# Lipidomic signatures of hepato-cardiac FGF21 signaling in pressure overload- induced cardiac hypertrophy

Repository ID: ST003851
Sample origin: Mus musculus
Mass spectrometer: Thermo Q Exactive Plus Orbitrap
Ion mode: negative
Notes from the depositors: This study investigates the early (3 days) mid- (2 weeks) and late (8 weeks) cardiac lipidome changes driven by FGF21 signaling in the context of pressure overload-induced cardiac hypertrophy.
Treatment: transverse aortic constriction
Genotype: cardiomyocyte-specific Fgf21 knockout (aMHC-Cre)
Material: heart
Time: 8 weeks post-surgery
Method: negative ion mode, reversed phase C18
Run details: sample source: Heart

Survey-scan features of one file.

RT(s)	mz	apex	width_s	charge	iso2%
797	208.848	1.1e5	22	-	-
797	903.506	1.1e5	3	-	-
797	321.018	8.7e4	43	-	-
797	224.995	8.5e4	70	-	-
797	453.018	7.9e4	40	-	-
797	501.036	7.9e4	38	-	-
797	206.878	7.5e4	17	-	-
797	595.023	7.0e4	7	-	-
797	527.015	7.0e4	10	-	-
797	435.008	6.7e4	7	-	-
797	423.008	6.4e4	58	-	-
798	218.877	7.6e4	9	-	-
798	194.988	7.6e4	39	-	-
798	367.004	7.3e4	35	-	-
798	537.018	6.2e4	12	-	-
798	629.025	6.2e4	18	-	-
798	337.206	6.1e4	15	-	-
799	816.593	2.9e5	4	1	-
799	495.029	8.6e4	18	-	-
799	925.664	7.8e4	4	-	-
799	545.025	7.1e4	14	-	-
799	319.002	6.7e4	38	-	-
800	875.670	2.6e5	8	-	-
800	1187.752	2.3e5	7	1	-
800	971.654	1.8e5	8	-	-
800	267.006	7.7e4	94	-	-
800	541.031	6.5e4	32	-	-
800	675.047	6.4e4	30	-	-
801	936.671	1.0e5	5	1	-
801	535.022	7.4e4	12	-	-
801	257.005	7.1e4	81	-	-
802	242.906	3.5e5	12	-	-
802	910.656	1.9e5	8	-	-
802	214.993	1.0e5	44	-	-
802	212.997	8.9e4	40	-	-
802	305.023	8.8e4	21	-	-
802	212.910	8.0e4	15	-	-
802	401.006	7.7e4	103	-	-
802	171.019	7.4e4	149	-	-
802	303.007	7.3e4	35	-	-
802	429.037	6.8e4	28	-	-
802	461.043	6.6e4	7	-	-
802	230.987	6.5e4	9	-	-
802	276.992	6.3e4	43	-	-
802	269.002	6.2e4	17	-	-
802	341.196	6.1e4	9	-	-
802	363.009	6.1e4	35	-	-
804	243.824	2.6e5	16	-	-
804	244.823	2.6e5	16	-	-
804	240.825	2.5e5	16	-	-
804	217.878	2.4e5	10	-	-
804	199.850	2.1e5	13	-	-
804	336.856	2.1e5	17	-	-
804	204.878	1.6e5	15	-	-
804	333.857	1.5e5	16	-	-
804	198.864	9.7e4	28	-	-
805	335.857	1.2e5	10	-	-
805	308.998	9.8e4	40	-	-
805	203.877	8.3e4	15	-	-
805	511.040	8.2e4	46	-	-
805	332.856	8.0e4	15	-	-
805	353.005	6.6e4	9	-	-
805	177.907	6.0e4	8	-	-
806	249.892	7.1e4	11	-	-
807	798.603	2.5e5	5	-	-
807	912.672	1.9e5	7	-	-
807	173.100	6.4e4	18	-	-
808	238.932	7.4e4	13	-	-
808	714.625	6.6e4	9	-	-
809	848.619	4.1e5	4	1	-
809	1383.874	3.6e5	4	-	-
809	247.892	3.0e5	12	-	-
809	171.884	1.5e5	10	-	-
809	218.877	1.2e5	12	-	-
809	174.955	1.1e5	109	-	-
809	611.034	8.5e4	20	-	-
809	190.858	8.4e4	10	-	-
809	197.851	8.2e4	8	-	-
809	206.972	7.5e4	13	-	-
809	483.009	7.4e4	129	-	-
809	389.006	7.3e4	54	-	-
809	192.855	7.2e4	6	-	-
809	216.853	7.0e4	15	-	-
809	286.141	6.0e4	26	-	-
810	806.608	3.1e5	6	-	-
810	242.823	1.8e5	16	-	-
810	235.931	8.1e4	59	-	-
810	485.024	6.1e4	38	-	-
811	907.695	1.3e5	6	1	-
811	827.599	7.0e4	8	-	-
811	543.047	6.4e4	21	-	-
812	176.858	1.5e5	8	-	-
812	713.621	1.4e5	10	-	-
812	726.637	9.6e4	22	-	-
812	1007.898	6.3e4	11	-	-
812	463.023	6.2e4	66	-	-
813	785.658	3.0e5	5	1	-
813	785.646	2.3e5	6	-	-
813	946.692	1.7e5	7	1	-
813	993.607	1.6e5	5	-	-
